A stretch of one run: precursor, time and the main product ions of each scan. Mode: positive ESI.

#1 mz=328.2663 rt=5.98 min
{"mz": [75.0260, 93.0366, 98.9840, 117.0729, 137.0593, 157.1418, 174.9919, 246.8620, 286.2201], "intensity": [88, 5, 100, 11, 5, 3, 4, 6, 7]}

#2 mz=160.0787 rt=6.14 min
{"mz": [55.9347, 56.9425, 69.0697, 72.9371, 74.0420, 75.0261, 90.9477, 92.0526, 95.0855, 96.9607, 97.9688, 101.0597, 113.9637, 114.9645, 118.0318, 127.9794, 128.9509, 131.0494, 131.9740, 133.0647, 136.0424, 141.9586], "intensity": [3, 8, 2, 15, 4, 16, 2, 14, 2, 2, 23, 2, 100, 3, 25, 6, 2, 2, 2, 9, 4, 11]}

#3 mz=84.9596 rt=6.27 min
{"mz": [56.9649, 57.0335, 65.0383, 67.0165, 67.0543, 84.9593], "intensity": [100, 43, 37, 72, 58, 53]}

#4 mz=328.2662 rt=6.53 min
{"mz": [75.0260, 93.0365, 95.9852, 98.9840, 106.1283, 107.0492, 117.0729, 131.0497, 133.0285, 137.0602, 149.0598, 151.0750, 175.0745, 190.8721, 204.0974, 218.8692, 219.1454, 231.0283, 255.1012, 267.1025, 286.2173, 299.1298], "intensity": [90, 7, 4, 100, 3, 4, 8, 5, 7, 8, 4, 4, 6, 4, 4, 4, 3, 4, 8, 6, 6, 4]}

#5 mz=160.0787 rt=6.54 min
{"mz": [55.9346, 56.9424, 72.9370, 74.0419, 74.9525, 75.0259, 90.9475, 92.0524, 93.0365, 96.9608, 97.9686, 101.0595, 113.9635, 114.9651, 117.0702, 118.0316, 127.9790, 128.9505, 131.9740, 133.0646, 136.0422, 141.9583], "intensity": [3, 8, 15, 3, 2, 21, 2, 17, 2, 2, 25, 2, 100, 3, 2, 30, 7, 2, 2, 9, 6, 12]}

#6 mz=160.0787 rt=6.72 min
{"mz": [55.9346, 56.9425, 72.9371, 74.0421, 75.0261, 90.9476, 92.0525, 95.0853, 96.9608, 97.9687, 101.0597, 113.9636, 114.9653, 117.0700, 118.0318, 119.0319, 127.9792, 128.9507, 133.0647, 136.0423, 141.9586, 160.0785], "intensity": [3, 8, 13, 5, 25, 2, 20, 2, 2, 26, 3, 100, 3, 3, 42, 2, 6, 2, 12, 7, 12, 2]}

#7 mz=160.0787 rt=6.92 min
{"mz": [55.9345, 56.9424, 72.9370, 74.0419, 75.0260, 92.0524, 93.0364, 95.0853, 97.9687, 101.0597, 113.9635, 114.9651, 117.0709, 118.0317, 119.0313, 127.9796, 128.9506, 133.0646, 136.0423, 141.9585, 149.0598, 160.0786], "intensity": [2, 8, 14, 8, 40, 31, 3, 2, 27, 3, 100, 3, 3, 57, 2, 6, 3, 14, 10, 12, 4, 3]}

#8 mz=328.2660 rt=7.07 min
{"mz": [67.9108, 75.0260, 83.0670, 93.0365, 98.9840, 117.0726, 137.0595, 149.0592, 155.9722, 227.8600, 286.2188, 304.2305], "intensity": [3, 92, 3, 8, 100, 7, 4, 7, 3, 4, 17, 4]}

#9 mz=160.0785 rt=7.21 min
{"mz": [56.9424, 72.9370, 74.0419, 75.0260, 92.0525, 93.0364, 95.0852, 96.9608, 97.9686, 101.0596, 113.9635, 114.0910, 117.0714, 117.9593, 118.0317, 119.0312, 127.9791, 131.0493, 133.0645, 136.0422, 141.9586, 160.0786], "intensity": [8, 14, 12, 57, 50, 4, 4, 3, 27, 3, 100, 3, 4, 3, 92, 3, 7, 3, 18, 14, 12, 3]}

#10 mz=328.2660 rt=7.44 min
{"mz": [57.9690, 75.0260, 89.9616, 93.0364, 98.9841, 117.0730, 123.0417, 137.0598, 149.0605, 251.0714, 260.0623, 267.1016, 286.2179, 295.0956], "intensity": [2, 81, 3, 6, 100, 11, 3, 12, 3, 5, 3, 3, 3, 4]}

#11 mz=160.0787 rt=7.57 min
{"mz": [56.9424, 72.9371, 74.0420, 75.0260, 76.0253, 89.0415, 92.0525, 93.0363, 95.0854, 96.9608, 97.9687, 101.0596, 105.0697, 113.9636, 117.0720, 118.0318, 119.0319, 127.9790, 133.0647, 136.0425, 141.9585, 160.0789], "intensity": [6, 10, 12, 68, 2, 4, 52, 5, 4, 3, 17, 3, 5, 75, 6, 100, 4, 6, 19, 18, 9, 3]}

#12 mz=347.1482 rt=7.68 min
{"mz": [75.0260, 76.0253, 89.0415, 93.0364, 117.0726, 137.0594, 138.0627, 149.0593, 151.0753, 161.0600, 163.0747, 175.0755, 221.0594, 230.2115, 242.2296, 253.0852, 267.1019, 285.1114, 286.2190, 287.2215, 304.2301, 305.2319], "intensity": [100, 5, 3, 6, 15, 34, 3, 6, 7, 3, 2, 5, 3, 3, 6, 8, 7, 3, 45, 19, 19, 9]}

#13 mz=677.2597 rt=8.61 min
{"mz": [131.0490, 137.0595, 149.0604, 151.0389, 161.0596, 163.0750, 195.0653, 211.0747, 221.0599, 223.0747, 225.0904, 253.0864, 257.1169, 265.0852, 271.0954, 277.0859, 283.0970, 285.1111, 295.0964, 297.1106, 309.1100, 474.2723], "intensity": [38, 81, 10, 27, 29, 100, 6, 8, 11, 7, 26, 33, 11, 23, 49, 6, 74, 21, 10, 24, 7, 6]}

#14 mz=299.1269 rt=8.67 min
{"mz": [107.0490, 121.0284, 131.0487, 133.0643, 137.0596, 145.0643, 147.0806, 149.0597, 151.0387, 151.0749, 157.0647, 175.0749, 211.0762, 225.0902, 237.0905, 238.0952, 239.1059, 251.1065, 253.0851, 253.1214, 281.1162, 299.1293], "intensity": [67, 17, 22, 23, 8, 8, 9, 22, 8, 8, 7, 66, 7, 35, 100, 6, 30, 31, 26, 9, 9, 52]}

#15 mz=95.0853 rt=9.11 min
{"mz": [67.0542, 95.0852], "intensity": [87, 100]}

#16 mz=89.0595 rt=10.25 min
{"mz": [61.0285, 70.0651, 72.0441, 72.0807], "intensity": [38, 57, 100, 29]}

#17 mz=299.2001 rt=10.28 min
{"mz": [81.0696, 95.0855, 105.0696, 109.1010, 145.0646, 145.1013, 147.0800, 147.1167, 157.1008, 183.1167, 185.1329, 187.1117, 195.1169, 197.1322, 223.1471, 225.1279, 253.1946, 263.1785, 269.1894, 271.2050, 281.1895, 299.2021], "intensity": [26, 27, 28, 25, 31, 40, 81, 22, 30, 27, 24, 29, 23, 34, 22, 28, 40, 38, 29, 22, 74, 100]}

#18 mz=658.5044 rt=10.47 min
{"mz": [81.0698, 101.0598, 109.1009, 145.1010, 147.1167, 149.1320, 227.1791, 229.1945, 245.2271, 247.1684, 255.2102, 256.2137, 267.2105, 273.2208, 274.2238, 285.2205, 301.2159, 303.2309, 304.2328, 337.2314, 338.2685, 341.2072], "intensity": [1, 1, 3, 1, 4, 4, 9, 4, 1, 1, 39, 5, 3, 100, 13, 10, 1, 15, 2, 1, 5, 1]}

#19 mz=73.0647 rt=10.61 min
{"mz": [72.0808, 73.0647], "intensity": [20, 100]}

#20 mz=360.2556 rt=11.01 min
{"mz": [75.0259, 77.0053, 93.0365, 95.0855, 105.0331, 109.1007, 116.0529, 117.0728, 118.0316, 123.1165, 131.0521, 163.0756, 182.1905, 183.1739, 187.1488, 256.2083, 257.2117, 274.2206, 286.2196, 301.2155, 304.2316, 319.2259], "intensity": [100, 6, 7, 6, 9, 5, 15, 5, 31, 5, 24, 31, 7, 5, 4, 64, 5, 14, 21, 33, 7, 15]}

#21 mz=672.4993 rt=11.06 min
{"mz": [75.0260, 93.0366, 117.0729, 263.2889, 286.2201, 287.2356, 304.2303, 327.2284, 328.2311, 368.2582, 369.2621, 491.7466, 559.4916, 617.6586, 631.8889], "intensity": [40, 3, 12, 2, 5, 9, 4, 99, 4, 100, 12, 3, 3, 3, 3]}

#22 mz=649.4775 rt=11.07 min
{"mz": [52.9330, 75.0258, 93.0365, 94.0019, 117.0730, 253.0471, 286.2198, 291.1337, 304.2300, 323.1186, 327.2284, 328.2319, 343.2238, 344.2275, 345.2391, 345.2787, 346.2416, 381.0346], "intensity": [3, 20, 3, 3, 11, 3, 13, 3, 4, 3, 46, 11, 4, 6, 100, 5, 5, 3]}

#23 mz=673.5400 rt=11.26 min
{"mz": [75.0259, 76.0253, 89.0415, 93.0363, 117.0728, 149.0451, 286.2191, 304.2293, 327.2289, 328.2321, 328.2656, 360.2383, 368.2556, 369.2594], "intensity": [100, 1, 2, 6, 33, 1, 20, 8, 6, 1, 7, 1, 9, 3]}

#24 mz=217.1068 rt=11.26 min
{"mz": [64.0482, 69.0698, 83.0490, 89.0596, 101.0595, 105.0708, 111.0441, 111.1166, 133.9306, 135.9263, 148.1333, 155.0701, 161.0963, 173.0806, 174.0837, 176.0894, 193.0825, 199.0961, 217.1051], "intensity": [3, 8, 19, 5, 4, 3, 49, 6, 4, 4, 4, 100, 5, 89, 4, 4, 4, 7, 86]}

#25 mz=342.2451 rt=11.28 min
{"mz": [75.0260, 93.0367, 95.0855, 105.0333, 115.0561, 117.0726, 163.0754, 226.1798, 256.2095, 298.0180, 300.2014, 301.1391, 301.2137], "intensity": [100, 7, 7, 17, 4, 8, 7, 5, 7, 5, 6, 43, 8]}

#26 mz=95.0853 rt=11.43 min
{"mz": [67.0542, 95.0854], "intensity": [81, 100]}

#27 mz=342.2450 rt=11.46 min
{"mz": [75.0259, 95.0852, 105.0332, 109.1009, 117.0726, 163.0745, 228.0042, 256.2085, 301.1397, 301.2145, 307.2675], "intensity": [100, 6, 6, 5, 10, 9, 5, 6, 45, 11, 6]}

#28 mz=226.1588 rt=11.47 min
{"mz": [57.0698, 59.0058, 88.9559, 98.9609, 99.9690, 114.9562, 115.9638, 117.9795, 127.9749, 134.9016, 137.0588, 139.9875, 140.9950, 143.9588, 161.9692, 165.0163, 181.0494, 186.2214, 226.1585], "intensity": [1, 1, 1, 6, 27, 9, 6, 13, 2, 1, 2, 7, 2, 21, 2, 1, 1, 14, 100]}

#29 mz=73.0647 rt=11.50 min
{"mz": [55.1368, 73.0647], "intensity": [35, 100]}

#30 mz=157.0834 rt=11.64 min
{"mz": [74.9372, 75.0259, 88.0752, 115.9641, 130.1221, 157.0833], "intensity": [4, 7, 3, 16, 3, 100]}

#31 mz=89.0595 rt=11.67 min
{"mz": [61.0285, 70.0650, 72.0442, 72.0806], "intensity": [31, 38, 100, 27]}

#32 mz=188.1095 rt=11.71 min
{"mz": [60.9946, 69.0447, 75.0259, 77.0218, 80.8857, 82.1153, 87.9840, 105.9534, 106.9042, 125.0949, 137.9786, 145.0592, 147.9309, 169.0960, 173.0843, 188.1074], "intensity": [3, 100, 50, 6, 4, 4, 5, 8, 17, 5, 4, 26, 9, 7, 6, 18]}

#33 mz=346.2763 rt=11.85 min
{"mz": [57.0701, 75.0259, 76.0255, 89.0415, 93.0365, 116.0526, 117.0727, 230.2113, 242.2292, 260.2396, 286.2189, 287.2213, 304.2294, 305.2312, 318.2441], "intensity": [1, 100, 2, 3, 6, 1, 16, 3, 5, 2, 65, 7, 16, 2, 1]}

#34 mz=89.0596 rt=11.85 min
{"mz": [70.0649, 72.0443, 72.0803], "intensity": [99, 100, 26]}

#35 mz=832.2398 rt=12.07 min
{"mz": [73.0467, 125.9564, 149.0446, 207.0654, 209.0102, 221.0840, 222.0842, 225.0427, 227.0223, 239.0947, 268.9785, 281.0502, 282.0523, 285.0096, 299.0606, 341.0178, 344.9741, 355.0010, 355.0687, 356.0682, 359.0296, 372.0346], "intensity": [85, 4, 73, 4, 6, 100, 9, 34, 4, 20, 23, 87, 5, 43, 50, 16, 8, 4, 77, 6, 5, 4]}

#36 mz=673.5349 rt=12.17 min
{"mz": [75.0260, 76.0255, 89.0416, 93.0367, 117.0729, 286.2188, 287.2212, 304.2310, 328.2655], "intensity": [100, 2, 2, 5, 32, 20, 1, 9, 10]}

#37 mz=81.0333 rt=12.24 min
{"mz": [53.0388, 81.0333], "intensity": [21, 100]}

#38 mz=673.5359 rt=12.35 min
{"mz": [75.0260, 76.0255, 89.0416, 93.0367, 117.0728, 286.2189, 287.2212, 304.2303, 328.2662], "intensity": [100, 1, 3, 6, 36, 20, 1, 8, 9]}

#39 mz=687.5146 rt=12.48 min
{"mz": [73.0465, 75.0259, 76.0298, 89.0413, 93.0365, 98.9360, 102.1119, 117.0728, 139.8193, 149.0450, 226.1805, 286.2191, 325.9262, 328.2628, 436.9427, 505.9263], "intensity": [4, 100, 2, 2, 10, 2, 2, 40, 2, 4, 9, 13, 2, 4, 3, 3]}

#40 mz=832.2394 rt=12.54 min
{"mz": [73.0467, 91.0573, 149.0446, 167.0553, 209.0116, 221.0841, 222.0850, 225.0424, 227.0225, 239.0945, 268.9776, 281.0507, 282.0516, 285.0090, 299.0607, 326.9656, 341.0164, 342.0204, 344.9771, 355.0689, 356.0691, 359.0275], "intensity": [83, 9, 64, 4, 6, 100, 11, 28, 7, 27, 20, 76, 11, 51, 44, 3, 23, 4, 9, 78, 14, 15]}

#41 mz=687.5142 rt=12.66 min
{"mz": [75.0260, 79.9453, 93.0366, 113.8678, 117.0729, 123.1062, 226.1791, 261.8445, 286.2197, 300.2009, 304.2294, 320.8139, 385.1512], "intensity": [100, 2, 3, 2, 33, 3, 4, 3, 13, 3, 4, 3, 3]}

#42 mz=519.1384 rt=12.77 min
{"mz": [73.0468, 91.0569, 149.0448, 150.0446, 163.0598, 167.0554, 221.0840, 223.0635, 225.0428, 239.0947, 265.0193, 281.0508, 282.0513, 283.0299, 299.0616, 300.0615, 324.9869, 326.9627, 341.0163, 344.9756, 345.9750, 359.0259], "intensity": [39, 4, 76, 2, 2, 8, 16, 4, 6, 2, 4, 100, 10, 4, 55, 5, 2, 7, 4, 16, 2, 2]}

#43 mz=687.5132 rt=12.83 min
{"mz": [75.0260, 93.0367, 117.0730, 226.1806, 286.2201, 328.2666, 607.9133], "intensity": [100, 3, 27, 5, 13, 4, 3]}

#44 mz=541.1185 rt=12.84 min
{"mz": [149.0447, 150.0445, 151.0411, 223.0814, 281.0507, 282.0514, 283.0481, 284.0488, 285.0466, 299.0612, 300.0618, 301.0587, 302.0590, 303.0561, 343.0146, 345.0121, 346.9724, 347.9726, 348.9708, 418.0330, 419.0326, 541.1194], "intensity": [39, 16, 31, 11, 20, 23, 83, 44, 38, 10, 14, 46, 26, 25, 7, 7, 14, 12, 14, 8, 21, 100]}

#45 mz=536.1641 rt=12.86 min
{"mz": [73.0467, 147.0654, 149.0447, 150.0444, 163.0600, 167.0551, 221.0841, 223.0633, 225.0426, 227.0215, 239.0946, 281.0506, 282.0511, 283.0295, 299.0612, 300.0620, 326.9648, 341.0168, 344.9753, 345.9767, 359.0278, 415.0358], "intensity": [21, 4, 65, 3, 2, 5, 16, 9, 4, 1, 3, 100, 10, 2, 46, 5, 9, 7, 12, 2, 3, 4]}

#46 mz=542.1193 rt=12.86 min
{"mz": [149.0448, 150.0444, 151.0412, 222.0849, 281.0513, 282.0518, 283.0482, 284.0486, 285.0462, 286.0478, 301.0593, 302.0588, 303.0558, 304.0583, 347.9717, 348.9685, 349.9714, 418.0340, 419.0326, 420.0337, 421.0294, 542.1202], "intensity": [13, 8, 16, 4, 4, 8, 25, 28, 22, 11, 17, 16, 14, 6, 7, 7, 4, 4, 6, 8, 4, 100]}

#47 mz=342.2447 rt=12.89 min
{"mz": [75.0260, 117.0726, 301.1419, 310.9742], "intensity": [100, 13, 15, 7]}

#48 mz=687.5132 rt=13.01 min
{"mz": [55.9493, 58.9877, 75.0260, 89.0417, 93.0364, 117.0727, 143.0630, 226.1798, 286.2190, 328.2651, 471.6533], "intensity": [2, 2, 100, 3, 5, 29, 3, 5, 12, 6, 3]}

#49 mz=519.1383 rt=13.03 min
{"mz": [73.0468, 149.0448, 167.0548, 221.0838, 225.0430, 230.0979, 281.0505, 282.0528, 299.0602, 326.9683, 344.9766, 348.0570], "intensity": [43, 78, 6, 8, 5, 6, 100, 10, 56, 8, 9, 6]}

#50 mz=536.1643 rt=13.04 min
{"mz": [73.0467, 91.0574, 149.0447, 150.0446, 163.0603, 167.0552, 221.0841, 222.0847, 223.0632, 225.0424, 239.0948, 281.0506, 282.0510, 283.0303, 299.0611, 300.0616, 326.9649, 341.0169, 344.9755, 345.9758, 359.0272, 415.0360], "intensity": [21, 2, 61, 3, 3, 7, 17, 2, 8, 4, 3, 100, 12, 3, 49, 5, 7, 7, 14, 2, 4, 4]}

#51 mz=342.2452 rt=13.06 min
{"mz": [75.0260, 79.9867, 93.0365, 117.0725, 162.8049, 301.1400], "intensity": [100, 4, 7, 17, 4, 34]}

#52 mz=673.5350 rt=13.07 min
{"mz": [75.0260, 76.0257, 89.0415, 93.0368, 117.0729, 286.2194, 304.2289, 328.2657, 329.2693, 374.0805, 536.5183], "intensity": [100, 1, 4, 7, 31, 18, 10, 7, 1, 1, 1]}

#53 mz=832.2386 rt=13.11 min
{"mz": [73.0467, 91.0573, 149.0446, 167.0551, 209.0115, 221.0839, 222.0846, 225.0422, 227.0227, 239.0943, 268.9774, 281.0504, 282.0519, 285.0090, 286.0090, 299.0609, 326.9656, 341.0165, 344.9747, 355.0687, 356.0683, 359.0273], "intensity": [88, 12, 70, 7, 7, 100, 8, 28, 8, 22, 23, 83, 11, 46, 8, 41, 7, 21, 10, 76, 13, 15]}

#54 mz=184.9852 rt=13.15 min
{"mz": [69.0447, 75.0259, 93.0365, 99.9691, 117.9797, 143.0633, 167.0996, 168.1015, 169.0782], "intensity": [19, 20, 2, 2, 1, 54, 100, 6, 7]}

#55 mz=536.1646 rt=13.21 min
{"mz": [73.0466, 133.8778, 149.0446, 163.0609, 167.0552, 221.0839, 223.0633, 225.0427, 227.2268, 239.0954, 281.0506, 281.0821, 282.0511, 283.0302, 299.0276, 299.0612, 300.0619, 326.9662, 341.0176, 344.9751, 359.0274, 415.0343], "intensity": [20, 1, 59, 1, 7, 13, 8, 3, 1, 1, 100, 3, 12, 2, 2, 52, 5, 3, 6, 12, 6, 3]}

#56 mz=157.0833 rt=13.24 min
{"mz": [55.5389, 55.5482, 58.5808, 81.3792, 92.0509, 105.1597, 105.3898, 157.0833], "intensity": [3, 3, 3, 3, 3, 4, 4, 100]}

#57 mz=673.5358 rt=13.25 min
{"mz": [75.0260, 76.0256, 89.0416, 93.0366, 107.0521, 117.0728, 286.2193, 287.2200, 304.2301, 328.2660], "intensity": [100, 1, 3, 5, 1, 34, 19, 1, 9, 8]}

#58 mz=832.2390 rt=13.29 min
{"mz": [73.0467, 91.0571, 149.0447, 167.0553, 209.0111, 221.0841, 222.0840, 225.0428, 227.0217, 239.0947, 268.9777, 281.0506, 282.0505, 285.0091, 286.0104, 299.0609, 326.9656, 341.0161, 344.9743, 355.0686, 356.0671, 359.0277], "intensity": [78, 7, 69, 8, 7, 100, 8, 26, 7, 23, 22, 75, 10, 43, 6, 41, 6, 21, 10, 79, 11, 14]}

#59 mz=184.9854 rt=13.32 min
{"mz": [69.0447, 75.0260, 93.0363, 116.9458, 117.9798, 143.0633, 167.0996, 168.1003, 169.0789], "intensity": [18, 19, 2, 1, 2, 52, 100, 2, 7]}

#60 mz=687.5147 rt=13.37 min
{"mz": [64.0888, 67.9978, 75.0260, 89.0416, 93.0365, 117.0725, 117.9122, 119.9892, 183.1733, 207.8165, 226.1803, 256.2106, 259.2364, 286.2195, 300.1955, 304.2315, 328.2649], "intensity": [2, 2, 100, 4, 6, 36, 3, 2, 4, 3, 7, 3, 3, 13, 3, 5, 6]}

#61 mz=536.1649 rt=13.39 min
{"mz": [67.0450, 70.0286, 73.0465, 79.9885, 90.1083, 149.0448, 221.0842, 223.0639, 281.0507, 282.0524, 299.0617, 300.0580, 326.9646, 327.7142, 341.0164, 344.9746, 362.2097], "intensity": [2, 2, 16, 2, 2, 53, 12, 4, 100, 11, 38, 3, 4, 3, 4, 12, 3]}

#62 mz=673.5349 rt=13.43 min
{"mz": [75.0260, 76.0255, 89.0417, 93.0367, 117.0729, 286.2191, 304.2300, 328.2659], "intensity": [100, 1, 4, 5, 29, 21, 8, 10]}

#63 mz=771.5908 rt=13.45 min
{"mz": [75.0263, 106.8552, 149.0447, 167.0549, 221.0847, 286.2198, 328.2667, 360.2374, 361.2398, 657.3260], "intensity": [3, 3, 58, 3, 7, 7, 16, 100, 13, 3]}

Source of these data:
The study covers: Aspergillaceae sp., Meruliaceae sp.
Instrument: Q Exactive Plus
Extract: 50/50 methanol/water
Material: unwetted wood shavings
Title: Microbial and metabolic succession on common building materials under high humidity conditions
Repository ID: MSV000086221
